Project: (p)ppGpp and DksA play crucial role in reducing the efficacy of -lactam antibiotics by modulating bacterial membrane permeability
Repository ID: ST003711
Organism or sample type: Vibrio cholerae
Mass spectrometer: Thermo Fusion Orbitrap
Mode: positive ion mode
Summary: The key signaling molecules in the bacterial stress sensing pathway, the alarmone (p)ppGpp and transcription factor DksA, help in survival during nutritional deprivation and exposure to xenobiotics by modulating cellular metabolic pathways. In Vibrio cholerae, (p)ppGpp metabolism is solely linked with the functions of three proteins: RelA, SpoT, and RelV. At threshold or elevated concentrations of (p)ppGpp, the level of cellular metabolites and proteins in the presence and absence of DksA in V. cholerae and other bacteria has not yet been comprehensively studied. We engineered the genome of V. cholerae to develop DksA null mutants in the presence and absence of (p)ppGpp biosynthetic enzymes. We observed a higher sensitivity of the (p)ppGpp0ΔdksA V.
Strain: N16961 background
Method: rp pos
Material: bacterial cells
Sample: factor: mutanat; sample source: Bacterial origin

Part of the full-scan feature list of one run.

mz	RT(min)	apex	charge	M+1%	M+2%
282.2217	8.61	1.4e4	-	-	-
141.0910	8.61	1.1e4	-	-	-
205.0859	8.61	1.1e4	-	-	-
140.0319	8.61	1.0e4	-	-	-
109.0761	8.61	8.1e3	-	-	-
159.9692	8.61	7.4e3	-	-	-
172.9787	8.61	7.0e3	-	-	-
122.9296	8.61	6.5e3	-	-	-
223.0949	8.61	6.2e3	-	-	-
206.0669	8.61	3.9e3	-	-	-
303.1204	8.64	2.9e4	-	-	-
136.9896	8.64	2.3e4	-	-	-
868.2359	8.64	2.2e4	-	-	-
155.0679	8.64	1.4e4	-	-	-
711.7147	8.64	1.1e4	3	104	-
173.9848	8.64	8.9e3	-	-	-
131.9614	8.64	8.6e3	-	-	-
259.0941	8.64	7.6e3	-	-	-
207.1374	8.64	6.3e3	-	-	-
404.1271	8.64	5.8e3	-	-	-
208.1777	8.64	4.8e3	-	-	-
140.1152	8.67	3.0e4	-	-	-
139.0754	8.67	2.8e4	-	-	-
217.1199	8.67	1.6e4	-	-	-
140.9525	8.67	1.2e4	-	-	-
247.0940	8.67	9.3e3	-	-	-
225.1482	8.67	6.8e3	-	-	-
101.0962	8.70	3.3e4	-	-	-
145.1224	8.70	3.1e4	-	-	-
74.0602	8.70	1.4e4	-	-	-
403.1940	8.70	1.1e4	-	-	-
133.9593	8.70	6.6e3	-	-	-
227.1641	8.70	5.9e3	-	-	-
301.1687	8.73	4.0e4	-	-	-
331.2091	8.73	2.1e4	-	-	-
309.2272	8.73	1.6e4	-	-	-
251.1644	8.73	9.3e3	-	-	-
341.2664	8.73	9.1e3	-	-	-
269.2111	8.73	8.7e3	-	-	-
781.1653	8.73	7.1e3	-	-	-
311.2563	8.73	7.0e3	-	-	-
189.0891	8.73	6.6e3	-	-	-
164.1363	8.73	5.8e3	-	-	-
203.1066	8.76	3.1e4	-	-	-
231.1591	8.76	1.5e4	-	-	-
203.1278	8.76	1.1e4	-	-	-
109.0649	8.76	9.5e3	-	-	-
217.1435	8.76	9.4e3	-	-	-
123.0805	8.76	8.8e3	-	-	-
463.1465	8.76	7.4e3	-	-	-
185.0807	8.76	7.4e3	-	-	-
327.2508	8.76	6.9e3	-	-	-
88.9686	8.76	4.4e3	-	-	-
235.1541	8.79	2.5e4	-	-	-
151.0754	8.79	1.5e4	-	-	-
923.4618	8.79	1.0e4	2	86	-
207.1591	8.79	8.0e3	-	-	-
421.3223	8.79	5.9e3	-	-	-
259.2268	8.79	5.5e3	-	-	-
192.0085	8.79	5.2e3	-	-	-
261.1097	8.82	2.6e4	-	-	-
291.1203	8.82	1.7e4	-	-	-
239.1279	8.82	1.6e4	-	-	-
310.2070	8.82	1.4e4	-	-	-
209.1173	8.82	1.0e4	-	-	-
205.1199	8.82	9.5e3	-	-	-
175.9852	8.82	8.7e3	-	-	-
144.9809	8.82	7.0e3	-	-	-
100.0758	8.82	6.6e3	-	-	-
158.9631	8.82	6.1e3	-	-	-
225.1477	8.82	5.5e3	-	-	-
423.1416	8.82	5.0e3	-	-	-
225.1851	8.82	5.0e3	-	-	-
288.2534	8.85	4.1e4	-	-	-
179.1067	8.85	2.1e4	-	-	-
231.0991	8.85	1.3e4	-	-	-
931.4671	8.85	1.2e4	-	-	-
923.7120	8.85	1.1e4	-	-	-
173.0786	8.85	7.3e3	-	-	-
137.0296	8.85	7.0e3	-	-	-
241.2049	8.85	6.2e3	-	-	-
253.2163	8.85	5.9e3	-	-	-
295.2245	8.85	4.9e3	-	-	-
71.9520	8.85	4.2e3	-	-	-
215.1279	8.88	3.9e4	-	-	-
211.1693	8.88	3.5e4	-	-	-
219.0991	8.88	3.0e4	-	-	-
155.1067	8.88	2.5e4	-	-	-
183.0992	8.88	2.4e4	-	-	-
214.0897	8.88	2.0e4	-	-	-
197.1173	8.88	1.8e4	-	-	-
294.1701	8.88	1.7e4	-	-	-
177.0910	8.88	1.4e4	-	-	-
228.2322	8.88	1.3e4	-	-	-
181.1223	8.88	1.1e4	-	-	-
154.9557	8.88	1.1e4	-	-	-
269.2103	8.88	9.9e3	-	-	-
931.9687	8.88	6.1e3	-	-	-
151.0053	8.88	5.7e3	-	-	-
223.0955	8.88	5.1e3	-	-	-
159.0653	8.88	4.4e3	-	-	-
463.2879	8.91	2.4e4	-	-	-
177.0886	8.91	1.3e4	-	-	-
82.9450	8.91	7.3e3	-	-	-
165.9255	8.91	5.7e3	-	-	-
223.1330	8.91	5.4e3	-	-	-
401.1596	8.94	3.6e4	-	-	-
214.1802	8.94	3.5e4	-	-	-
205.1435	8.94	2.4e4	-	-	-
251.1252	8.94	1.4e4	-	-	-
240.1651	8.94	1.3e4	-	-	-
149.0961	8.94	1.1e4	-	-	-
250.2014	8.94	4.6e3	-	-	-
441.2977	8.97	3.1e4	1	43	-
185.1172	8.97	2.7e4	-	-	-
183.1370	8.97	2.2e4	-	-	-
455.1313	8.97	2.1e4	-	-	-
217.1199	8.97	1.8e4	-	-	-
87.0442	8.97	1.5e4	-	-	-
144.1384	8.97	1.4e4	-	-	-
171.1016	8.97	7.9e3	-	-	-
199.1329	8.97	7.6e3	-	-	-
288.2251	8.97	7.4e3	-	-	-
130.0863	8.97	7.2e3	-	-	-
483.2718	8.97	6.4e3	-	-	-
163.9876	8.97	5.5e3	-	-	-
419.1702	9.00	2.2e4	-	-	-
80.9480	9.00	1.7e4	-	-	-
273.2425	9.00	1.2e4	-	-	-
283.1179	9.00	1.1e4	-	-	-
931.7184	9.00	8.9e3	-	-	-
201.1485	9.00	8.4e3	-	-	-
118.0945	9.00	8.0e3	-	-	-
249.1481	9.00	7.5e3	-	-	-
218.0281	9.00	6.8e3	-	-	-
275.0890	9.03	3.8e4	-	-	-
107.9669	9.03	3.1e4	-	-	-
167.1067	9.03	3.0e4	-	-	-
335.2541	9.03	2.5e4	-	-	-
203.1065	9.03	2.3e4	-	-	-
307.1157	9.03	1.3e4	-	-	-
275.1253	9.03	1.2e4	-	-	-
285.1912	9.03	1.2e4	-	-	-
151.0452	9.03	1.1e4	-	-	-
186.2217	9.03	9.2e3	-	-	-
265.1409	9.03	9.0e3	-	-	-
253.1434	9.03	8.4e3	-	-	-
235.1305	9.03	7.9e3	-	-	-
81.0172	9.03	7.0e3	-	-	-
307.1517	9.03	6.5e3	-	-	-
85.0649	9.03	5.5e3	-	-	-
94.0653	9.06	1.2e4	-	-	-
215.1642	9.06	1.2e4	-	-	-
165.0908	9.06	9.3e3	-	-	-
162.9737	9.06	8.3e3	-	-	-
237.1824	9.06	7.7e3	-	-	-
247.2268	9.06	7.5e3	-	-	-
211.1329	9.09	4.4e4	-	-	-
229.1199	9.09	3.5e4	-	-	-
157.0836	9.09	2.9e4	-	-	-
239.1252	9.09	2.6e4	-	-	-
367.2691	9.09	1.8e4	-	-	-
193.1223	9.09	1.8e4	-	-	-
120.9808	9.09	1.2e4	-	-	-
125.9863	9.09	1.2e4	-	-	-
215.1043	9.09	1.1e4	-	-	-
301.1410	9.12	3.9e4	1	17	-
157.1224	9.12	3.2e4	-	-	-
179.1043	9.12	2.7e4	-	-	-
389.2511	9.12	1.5e4	-	-	-
563.1617	9.12	1.2e4	-	-	-
163.1118	9.12	8.3e3	-	-	-
185.0807	9.12	7.6e3	-	-	-
225.1962	9.12	7.5e3	-	-	-
282.2792	9.12	6.0e3	-	-	-
327.2507	9.12	5.7e3	-	-	-
163.0390	9.14	2.8e4	-	-	-
225.1486	9.14	1.3e4	-	-	-
251.1281	9.14	1.2e4	-	-	-
189.1274	9.14	5.8e3	-	-	-
315.1566	9.14	5.3e3	-	-	-
143.9969	9.14	4.9e3	-	-	-
97.1013	9.17	4.7e4	-	-	-
441.1521	9.17	4.5e4	1	28	-
191.1642	9.17	3.0e4	-	-	-
184.0580	9.17	2.9e4	-	-	-
150.1125	9.17	2.8e4	-	-	-
279.1203	9.17	2.3e4	-	-	-
293.1358	9.17	2.0e4	-	-	-
115.1119	9.17	1.8e4	-	-	-
206.1023	9.17	1.3e4	-	-	-
183.1380	9.17	1.2e4	-	-	-
103.9782	9.17	8.9e3	-	-	-
288.1806	9.17	8.4e3	-	-	-
257.0785	9.17	8.3e3	-	-	-
231.1355	9.17	6.5e3	-	-	-
207.0628	9.17	6.3e3	-	-	-
313.2738	9.17	6.1e3	-	-	-
259.2269	9.17	5.1e3	-	-	-
457.3501	9.17	4.9e3	-	-	-
213.0887	9.20	4.1e4	-	-	-
283.1542	9.20	3.6e4	-	-	-
393.2976	9.20	2.1e4	-	-	-
452.2774	9.20	1.7e4	-	-	-
234.0972	9.20	1.2e4	-	-	-
207.1360	9.20	8.9e3	-	-	-
105.0398	9.20	8.7e3	-	-	-
505.2537	9.20	5.7e3	-	-	-
234.1182	9.20	5.5e3	-	-	-
267.0328	9.20	5.0e3	-	-	-
197.1536	9.23	3.3e4	-	-	-
209.1148	9.23	2.6e4	-	-	-
195.1014	9.23	2.3e4	-	-	-
243.1955	9.23	2.1e4	-	-	-
305.1359	9.23	1.5e4	-	-	-
187.1329	9.23	1.1e4	-	-	-
478.3681	9.23	7.0e3	-	-	-
355.2821	9.23	6.4e3	-	-	-
233.0769	9.23	5.8e3	-	-	-
134.0812	9.26	4.3e4	-	-	-
425.1572	9.26	4.0e4	-	-	-
219.1355	9.26	3.0e4	-	-	-
283.1177	9.26	2.2e4	-	-	-
504.3062	9.26	1.9e4	1	28	-
299.1247	9.26	1.3e4	-	-	-
243.1356	9.26	1.1e4	-	-	-
185.0961	9.26	8.8e3	-	-	-
137.0962	9.26	8.2e3	-	-	-
241.1800	9.26	7.2e3	-	-	-
736.5125	9.26	6.7e3	-	-	-
135.0805	9.29	3.5e4	-	-	-
242.1751	9.29	3.1e4	-	-	-
279.0934	9.29	3.0e4	-	-	-
261.1461	9.29	2.9e4	-	-	-
253.0835	9.29	2.3e4	-	-	-
121.1013	9.29	1.2e4	-	-	-
357.1471	9.29	1.1e4	-	-	-
231.0997	9.29	7.9e3	-	-	-
229.1798	9.29	7.3e3	-	-	-
216.1288	9.29	6.1e3	-	-	-
223.1330	9.32	4.1e4	-	-	-
245.1148	9.32	3.0e4	-	-	-
225.1486	9.32	2.8e4	-	-	-
217.1199	9.32	2.5e4	-	-	-
130.9630	9.32	1.6e4	-	-	-
271.1305	9.32	1.2e4	-	-	-
537.3950	9.32	1.0e4	-	-	-
335.1653	9.32	9.8e3	-	-	-
364.7306	9.32	9.0e3	-	-	-
371.1628	9.32	8.0e3	-	-	-
365.1056	9.32	6.6e3	-	-	-
792.4844	9.32	5.9e3	-	-	-
775.4202	9.32	5.7e3	-	-	-
255.1955	9.32	5.7e3	-	-	-
371.3157	9.35	3.2e4	1	21	-
177.1275	9.35	1.8e4	-	-	-
759.4481	9.35	1.0e4	-	-	-
343.1316	9.35	9.9e3	-	-	-
147.1200	9.35	9.2e3	-	-	-
207.1377	9.35	9.1e3	-	-	-
359.2106	9.35	9.0e3	-	-	-
257.2475	9.35	6.6e3	-	-	-
179.1067	9.38	4.0e4	-	-	-
289.1411	9.38	3.0e4	-	-	-
256.2634	9.38	2.4e4	-	-	-
267.1594	9.38	2.1e4	-	-	-
425.3112	9.38	1.9e4	-	-	-
223.1693	9.41	3.2e4	-	-	-
277.2649	9.41	1.2e4	-	-	-
174.1278	9.41	8.5e3	-	-	-
762.4958	9.44	3.4e4	-	-	-
291.1942	9.44	2.2e4	-	-	-
172.1696	9.44	1.5e4	-	-	-
313.1987	9.44	9.4e3	-	-	-
372.7168	9.44	7.9e3	-	-	-
393.1890	9.47	1.4e4	-	-	-
120.0198	9.47	9.6e3	-	-	-
235.1331	9.50	1.7e4	-	-	-
415.3169	9.53	3.8e4	-	-	-
257.1148	9.53	2.1e4	-	-	-
165.1274	9.53	1.4e4	-	-	-
563.1618	9.53	9.7e3	-	-	-
828.4006	9.53	9.5e3	-	-	-
223.1304	9.53	9.1e3	-	-	-
205.1951	9.53	8.3e3	-	-	-
341.2664	9.53	8.0e3	-	-	-
175.1117	9.56	2.5e4	-	-	-
321.1309	9.56	2.0e4	-	-	-
255.0588	9.56	1.9e4	-	-	-
263.0563	9.56	1.8e4	-	-	-
303.2895	9.56	1.5e4	-	-	-
194.1176	9.56	1.4e4	-	-	-
357.1471	9.56	1.4e4	-	-	-
270.2792	9.56	1.3e4	-	-	-
277.0718	9.56	1.3e4	-	-	-
501.3762	9.56	1.1e4	-	-	-
467.2504	9.56	9.1e3	-	-	-
141.1638	9.56	9.1e3	-	-	-
233.1516	9.56	7.7e3	-	-	-
201.1250	9.59	3.3e4	-	-	-
765.4656	9.59	3.0e4	1	51	-
791.4808	9.59	2.6e4	-	-	-
823.4830	9.59	2.5e4	-	-	-
379.2820	9.59	1.9e4	-	-	-
845.4642	9.59	1.9e4	-	-	-
227.2006	9.59	1.6e4	-	-	-
193.1223	9.59	1.1e4	-	-	-
457.3501	9.59	1.1e4	-	-	-
155.0679	9.59	1.1e4	-	-	-
488.2615	9.59	9.7e3	-	-	-
371.1628	9.59	9.6e3	-	-	-
365.1056	9.59	8.6e3	-	-	-
267.1566	9.62	4.6e4	-	-	-
249.1458	9.62	4.0e4	-	-	-
170.0965	9.62	3.8e4	-	-	-
407.3018	9.62	3.4e4	-	-	-
271.1305	9.62	2.3e4	-	-	-
141.0911	9.62	1.5e4	-	-	-
199.0941	9.62	8.7e3	-	-	-
120.9807	9.62	8.1e3	-	-	-
189.1274	9.64	1.2e4	-	-	-
239.1251	9.64	8.2e3	-	-	-
265.1802	9.64	7.5e3	-	-	-
202.0331	9.64	7.4e3	-	-	-
118.0686	9.64	6.8e3	-	-	-
225.1841	9.64	5.7e3	-	-	-
711.4450	9.67	3.4e4	-	-	-
135.0805	9.67	3.3e4	-	-	-
251.1617	9.67	7.1e3	-	-	-
221.1536	9.70	4.0e4	-	-	-
203.1406	9.70	2.3e4	-	-	-
207.1378	9.70	1.0e4	-	-	-
412.3209	9.73	3.7e4	-	-	-
273.1098	9.73	3.6e4	-	-	-
806.4182	9.73	1.9e4	1	42	-
183.1744	9.73	9.3e3	-	-	-
465.2614	9.73	8.7e3	-	-	-
718.4715	9.73	7.8e3	-	-	-
390.3578	9.76	4.0e4	-	-	-
328.3210	9.76	3.4e4	-	-	-
244.2271	9.76	3.3e4	-	-	-
242.2479	9.76	2.5e4	-	-	-
253.1798	9.76	1.0e4	-	-	-
818.4454	9.76	8.6e3	-	-	-
313.1988	9.76	8.2e3	-	-	-
817.4503	9.76	7.0e3	-	-	-
321.2060	9.76	6.5e3	-	-	-
237.1460	9.79	4.2e4	-	-	-
775.4206	9.79	1.7e4	-	-	-
754.4790	9.79	1.6e4	-	-	-
256.1600	9.79	1.4e4	-	-	-
435.4425	9.79	1.2e4	-	-	-
523.4722	9.82	3.2e4	1	47	-
501.8494	9.82	1.3e4	-	-	-
695.4854	9.82	1.2e4	-	-	-
214.2530	9.85	4.5e4	-	-	-
319.0788	9.85	4.0e4	-	-	-
395.3133	9.85	1.9e4	-	-	-
479.8361	9.85	1.6e4	-	-	-
151.0452	9.85	8.5e3	-	-	-
314.3418	9.88	3.2e4	-	-	-
457.8230	9.88	2.6e4	-	-	-
253.1409	9.88	2.0e4	-	-	-
801.4367	9.88	1.6e4	-	-	-
482.3139	9.88	1.4e4	-	-	-
257.1359	9.88	1.0e4	-	-	-
105.0398	9.88	7.1e3	-	-	-
174.1277	9.88	7.0e3	-	-	-
435.8100	9.91	3.1e4	-	-	-
337.0750	9.91	1.9e4	-	-	-
438.2875	9.91	1.8e4	-	-	-
460.3006	9.91	1.6e4	-	-	-
297.0826	9.91	1.5e4	-	-	-
283.1878	9.91	1.2e4	-	-	-
755.4828	9.91	1.0e4	-	-	-
253.2165	9.91	9.2e3	-	-	-
331.1879	9.94	3.0e4	-	-	-
804.6039	9.94	2.4e4	-	-	-
371.3268	9.94	2.3e4	-	-	-
809.5598	9.94	2.2e4	-	-	-
293.2089	9.94	1.7e4	-	-	-
416.2746	9.94	1.7e4	-	-	-
386.7254	9.94	1.4e4	-	-	-
243.1955	9.94	1.0e4	-	-	-
705.5258	9.94	9.9e3	-	-	-
223.1693	9.94	8.8e3	-	-	-
272.2948	9.97	4.3e4	-	-	-
760.5780	9.97	4.0e4	1	53	-
291.1955	9.97	3.6e4	-	-	-
699.5259	9.97	2.6e4	-	-	-
267.1566	9.97	2.0e4	-	-	-
209.1536	9.97	2.0e4	-	-	-
335.2192	9.97	1.9e4	-	-	-
309.1824	9.97	1.7e4	-	-	-
247.1694	9.97	1.4e4	-	-	-
234.0973	9.97	9.8e3	-	-	-
655.4990	10.00	3.9e4	-	-	-
221.1172	10.00	2.7e4	-	-	-
325.2376	10.00	1.1e4	-	-	-
94.0652	10.00	9.5e3	-	-	-
